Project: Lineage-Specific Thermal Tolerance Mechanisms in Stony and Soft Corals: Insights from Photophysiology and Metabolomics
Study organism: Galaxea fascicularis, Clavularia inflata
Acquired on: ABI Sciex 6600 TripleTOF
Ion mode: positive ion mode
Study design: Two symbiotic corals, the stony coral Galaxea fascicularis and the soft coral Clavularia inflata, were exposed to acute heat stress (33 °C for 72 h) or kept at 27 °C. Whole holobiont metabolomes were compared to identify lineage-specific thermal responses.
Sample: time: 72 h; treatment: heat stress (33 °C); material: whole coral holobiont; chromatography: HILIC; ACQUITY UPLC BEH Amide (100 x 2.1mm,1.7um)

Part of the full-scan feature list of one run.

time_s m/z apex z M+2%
15 149.056 9.5e5 - -
18 91.050 1.1e6 - -
19 112.062 5.8e6 - -
24 909.536 8.4e5 - -
24 225.112 7.8e6 1 -
24 344.171 2.6e6 - -
24 358.186 1.7e6 - -
24 249.112 1.7e6 - -
24 193.061 1.2e6 - -
24 629.348 8.6e5 1 -
25 207.102 3.8e6 - -
25 267.123 3.7e6 - -
25 349.126 1.9e6 - -
25 222.973 3.8e6 - -
25 521.325 1.1e6 - -
26 494.388 3.2e6 1 -
26 397.404 1.9e6 - -
26 208.957 1.6e6 - -
26 419.386 1.5e6 - -
26 574.344 1.5e6 - -
26 499.343 1.3e6 - -
26 477.361 1.2e6 - -
26 247.968 9.3e5 - -
26 236.988 8.2e5 - -
27 504.205 1.3e6 1 -
27 393.352 2.2e6 1 -
27 367.336 1.8e6 - -
27 379.336 1.7e6 - -
27 395.368 1.6e6 - -
27 380.338 8.2e5 - -
28 126.078 1.1e7 - -
28 432.177 6.3e6 - -
31 685.437 1.1e7 - -
31 333.243 3.7e6 - -
31 645.451 1.2e7 - -
31 569.436 1.1e7 - -
31 733.541 9.3e6 - -
31 327.232 8.5e6 - -
32 567.419 1.2e7 1 -
32 437.341 1.1e7 - -
32 229.195 1.0e7 - -
32 577.389 1.0e7 - -
32 471.363 8.9e6 - -
32 473.378 8.8e6 - -
32 343.227 8.7e6 - -
32 489.373 8.1e6 - -
32 487.358 7.4e6 - -
32 483.363 7.1e6 - -
32 325.216 7.0e6 - -
32 561.395 6.9e6 - -
32 445.368 6.5e6 - -
32 661.446 6.5e6 - -
32 505.405 6.2e6 - -
32 339.232 5.6e6 - -
32 235.169 3.7e6 - -
33 295.169 1.3e7 - -
33 643.434 1.2e7 - -
33 175.148 1.1e7 - -
33 311.201 1.0e7 - -
33 427.357 9.9e6 - -
33 213.164 9.8e6 - -
33 135.117 9.7e6 - -
33 417.278 9.7e6 - -
33 205.195 9.1e6 - -
33 341.211 9.0e6 - -
33 593.385 8.7e6 - -
33 149.133 8.5e6 - -
33 329.248 8.3e6 - -
33 376.248 8.0e6 - -
33 217.159 7.5e6 - -
33 189.164 7.3e6 - -
33 245.154 7.0e6 - -
33 313.216 7.0e6 - -
33 225.128 6.9e6 - -
33 291.195 6.5e6 - -
33 481.348 6.0e6 - -
33 215.179 5.9e6 - -
33 177.164 5.9e6 - -
33 521.397 5.8e6 - -
33 591.260 5.2e6 - -
33 625.425 4.9e6 - -
33 123.117 4.7e6 - -
33 367.226 4.7e6 - -
33 177.127 4.5e6 - -
33 315.232 4.3e6 - -
33 477.300 4.1e6 - -
33 421.347 3.8e6 - -
33 205.159 3.4e6 - -
33 629.225 3.2e6 - -
33 245.190 3.2e6 - -
33 273.185 1.0e7 - -
33 175.112 1.0e7 - -
33 285.185 9.9e6 - -
33 265.195 9.2e6 - -
33 286.225 6.5e6 - -
33 603.441 6.3e6 - -
33 93.070 6.0e6 - -
33 594.389 6.0e6 - -
33 243.174 5.3e6 - -
33 419.295 5.2e6 - -
33 372.217 4.6e6 - -
33 404.280 3.9e6 - -
34 179.085 9.9e6 - -
34 237.164 8.6e6 - -
34 151.075 6.9e6 - -
34 623.410 6.7e6 - -
34 128.062 6.4e6 - -
34 147.080 6.1e6 - -
34 235.148 5.9e6 - -
35 360.254 1.2e7 - -
35 253.159 1.2e7 - -
35 187.112 1.2e7 - -
35 211.112 1.1e7 - -
35 269.154 1.1e7 - -
35 237.127 1.1e7 - -
35 313.180 1.1e7 - -
35 187.075 1.0e7 - -
35 143.086 1.0e7 - -
35 199.112 9.4e6 - -
35 257.153 9.2e6 - -
35 168.081 9.1e6 - -
35 163.075 8.5e6 - -
35 185.096 8.2e6 - -
35 159.080 7.7e6 - -
35 129.070 7.7e6 - -
35 152.062 7.5e6 - -
35 418.259 7.2e6 - -
35 201.127 7.2e6 - -
35 659.428 7.0e6 - -
35 180.093 6.9e6 - -
35 193.101 6.3e6 - -
35 142.078 6.2e6 - -
35 197.096 6.2e6 - -
35 168.093 5.8e6 - -
35 239.143 5.6e6 - -
35 171.080 5.6e6 - -
35 209.096 5.4e6 - -
35 199.075 5.1e6 - -
35 436.251 4.8e6 - -
35 319.167 4.7e6 - -
35 151.112 3.3e6 - -
35 153.070 1.2e7 - -
35 340.227 1.2e7 - -
35 161.096 1.1e7 - -
35 386.305 1.1e7 - -
35 177.091 1.0e7 - -
35 115.054 9.0e6 - -
35 221.132 8.8e6 - -
35 149.096 8.3e6 - -
35 255.174 8.0e6 - -
35 156.093 7.1e6 - -
35 329.211 6.7e6 - -
35 249.164 6.3e6 - -
35 227.143 6.3e6 - -
35 165.127 5.8e6 - -
35 640.410 5.7e6 - -
35 342.243 5.6e6 - -
35 141.070 5.5e6 - -
35 166.078 5.0e6 - -
35 229.159 4.5e6 - -
35 170.109 3.6e6 - -
35 353.247 3.5e6 - -
35 453.300 3.5e6 - -
35 207.138 3.0e6 - -
36 537.372 1.1e7 - -
36 657.415 9.1e6 - -
36 361.253 8.5e6 - -
36 373.253 8.4e6 - -
36 215.143 8.4e6 - -
36 658.420 8.3e6 - -
36 207.117 8.0e6 - -
36 596.410 7.4e6 - -
36 189.127 6.7e6 - -
36 298.274 6.6e6 - -
36 267.174 6.5e6 - -
36 399.269 5.6e6 - -
36 333.207 5.5e6 - -
36 377.248 5.5e6 - -
36 247.169 5.2e6 - -
36 191.143 5.0e6 - -
36 398.269 5.0e6 - -
36 399.253 4.9e6 - -
36 569.400 4.8e6 - -
36 178.078 4.6e6 - -
36 277.195 4.5e6 - -
36 331.191 4.4e6 - -
36 275.179 4.4e6 - -
36 109.065 4.2e6 - -
36 233.132 4.1e6 - -
36 283.169 3.9e6 - -
36 624.414 3.3e6 - -
37 580.388 1.1e7 - -
37 380.258 1.0e7 - -
37 263.179 9.8e6 - -
37 364.240 9.5e6 - -
37 455.335 9.2e6 - -
37 645.341 7.0e6 - -
37 233.154 6.9e6 - -
37 391.263 6.6e6 - -
37 295.206 5.7e6 - -
37 365.247 5.0e6 - -
37 307.206 4.8e6 - -
37 329.175 4.7e6 - -
37 257.226 4.2e6 - -
37 333.221 4.0e6 - -
37 639.405 3.5e6 - -
37 363.232 3.3e6 - -
37 413.193 3.3e6 - -
37 409.273 2.6e6 - -
37 296.222 1.2e7 - -
37 456.347 1.0e7 - -
37 396.289 9.8e6 - -
37 551.315 8.7e6 1 -
37 347.237 8.2e6 - -
37 95.049 7.1e6 - -
37 611.337 6.1e6 1 -
37 438.336 5.5e6 - -
37 329.226 5.5e6 - -
37 629.420 4.5e6 - -
37 320.257 4.4e6 - -
37 585.321 4.1e6 - -
37 314.211 3.5e6 - -
37 207.174 2.5e6 - -
38 421.310 1.2e7 - -
38 411.326 9.9e6 - -
38 427.321 8.5e6 - -
38 429.373 6.8e6 - -
38 221.154 6.4e6 - -
38 409.311 5.1e6 - -
39 473.326 1.2e7 - -
39 477.357 1.1e7 - -
39 486.379 1.1e7 - -
39 470.418 1.0e7 - -
39 442.389 9.8e6 - -
39 355.263 9.7e6 - -
39 413.342 7.4e6 - -
39 203.143 6.6e6 - -
39 611.287 6.5e6 - -
39 271.144 5.5e6 - -
39 275.201 4.3e6 - -
39 357.279 4.2e6 - -
39 434.253 3.8e6 - -
39 305.247 3.8e6 - -
39 278.211 3.8e6 - -
39 163.148 3.3e6 - -
39 235.096 3.2e6 - -
39 378.264 1.2e7 - -
39 126.055 1.2e7 - -
39 518.385 1.2e7 - -
39 305.211 1.2e7 - -
39 259.206 1.1e7 - -
39 179.143 1.0e7 - -
39 239.179 9.8e6 - -
39 293.211 9.5e6 - -
39 355.248 9.4e6 - -
39 241.195 9.1e6 - -
39 472.401 8.3e6 - -
39 376.248 8.2e6 - -
39 307.227 7.8e6 - -
39 303.268 7.3e6 - -
39 84.045 6.6e6 - -
39 378.166 6.3e6 - -
39 329.247 5.7e6 - -
39 381.264 5.7e6 - -
39 292.190 5.6e6 - -
39 316.227 5.5e6 - -
39 345.242 5.2e6 - -
39 448.270 5.1e6 - -
39 138.055 5.0e6 - -
39 445.333 4.8e6 - -
39 426.322 4.6e6 - -
39 391.283 4.0e6 - -
39 277.216 3.9e6 - -
39 371.258 3.4e6 - -
40 168.066 1.2e7 - -
40 429.274 1.0e7 - -
40 590.428 9.2e6 - -
40 444.332 8.1e6 - -
40 313.274 6.9e6 - -
40 589.427 5.9e6 - -
40 605.421 5.5e6 - -
40 332.257 4.8e6 - -
40 390.265 3.8e6 - -
40 516.426 3.6e6 - -
40 517.348 2.6e6 - -
41 612.408 5.2e6 - -
41 554.493 1.1e7 1 -
41 752.567 7.0e6 1 -
41 574.511 2.9e6 - -
42 356.352 1.2e7 1 -
42 558.488 1.1e7 1 16
42 533.344 6.5e6 - -
42 774.549 5.8e6 1 -
42 540.478 3.1e6 - -
42 257.226 2.7e6 - -
42 760.534 2.6e6 - -
42 398.202 2.5e6 - -
43 376.321 2.1e6 - -
43 402.395 1.8e6 - -
43 403.260 1.7e6 - -
43 207.138 1.6e6 - -
43 414.176 1.2e6 - -
43 633.381 1.0e6 - -
43 771.408 1.9e6 - -
43 343.114 1.1e6 - -
44 187.098 2.9e6 - -
44 420.257 2.5e6 - -
44 251.103 1.2e6 - -
44 128.082 1.1e6 - -
44 98.060 1.0e6 - -
45 175.098 3.9e6 - -
45 374.363 3.3e6 - -
45 150.077 2.7e6 - -
45 413.193 2.0e6 - -
45 461.265 1.8e6 - -
45 159.067 1.6e6 - -
45 203.129 1.4e6 - -
45 228.124 1.3e6 - -
45 180.113 1.2e6 - -
45 467.210 1.2e6 - -
45 112.051 1.1e6 - -
45 300.290 1.0e7 1 -
46 163.098 5.2e6 - -
46 400.415 4.6e6 1 -
46 215.129 1.4e6 - -
46 261.108 1.3e6 - -
46 370.201 1.1e6 - -
46 175.123 1.1e6 - -
46 240.124 1.0e6 - -
46 192.124 9.5e5 - -
47 386.399 7.8e6 1 -
47 111.055 4.9e6 - -
47 346.332 4.5e6 - -
47 114.066 2.5e6 - -
47 498.322 1.6e6 - -
47 226.108 1.6e6 - -
47 140.082 1.4e6 - -
47 125.090 1.2e6 - -
47 144.048 1.0e6 - -
47 87.055 3.5e6 - -
47 328.321 2.6e6 - -
47 746.594 2.0e6 - -
47 526.302 1.5e6 - -
47 732.578 1.1e6 - -
48 126.078 9.5e6 - -
48 438.358 9.2e6 1 99
48 95.060 8.6e6 - -
48 137.082 3.1e6 - -
48 176.093 3.0e6 - -
48 369.148 2.8e6 - -
48 630.479 2.6e6 - -
48 190.109 2.4e6 - -
48 186.103 1.9e6 - -
48 370.368 1.8e6 - -
48 216.124 1.5e6 - -
48 175.087 1.4e6 - -
48 212.093 1.2e6 - -
48 329.247 1.1e6 - -
48 165.077 1.1e6 - -
48 224.093 1.1e6 - -
48 201.088 1.0e6 - -
49 817.486 6.4e6 1 -
49 819.501 5.6e6 1 -
49 149.082 4.7e6 - -
49 114.091 2.3e6 - -
49 840.561 1.3e6 - -
49 841.561 1.3e6 - -
49 361.275 1.2e6 - -
49 93.070 1.1e6 - -
49 163.123 8.3e5 - -
49 538.374 7.3e6 1 -
49 611.287 3.7e6 - -
49 496.392 3.7e6 - -
49 459.367 3.5e6 - -
49 615.440 2.4e6 - -
49 617.456 2.2e6 - -
49 339.290 2.1e6 - -
49 826.547 1.4e6 - -
49 833.459 1.4e6 - -
49 835.474 1.3e6 - -
49 163.148 9.9e5 - -
50 257.190 1.1e7 1 -
50 241.195 8.1e6 - -
50 259.206 7.9e6 1 -
50 589.426 7.2e6 - -
50 613.482 6.8e6 1 -
50 239.179 6.7e6 - -
50 591.441 6.1e6 1 -
50 353.268 4.6e6 - -
50 800.531 4.0e6 - -
50 807.442 3.8e6 1 -
50 87.391 3.1e6 - -
50 615.496 2.4e6 - -
50 593.456 2.2e6 - -
50 809.457 2.1e6 - -
50 329.211 1.7e6 - -
50 802.548 1.5e6 - -
50 243.211 1.5e6 - -
50 493.279 1.4e6 - -
50 454.124 1.3e6 - -
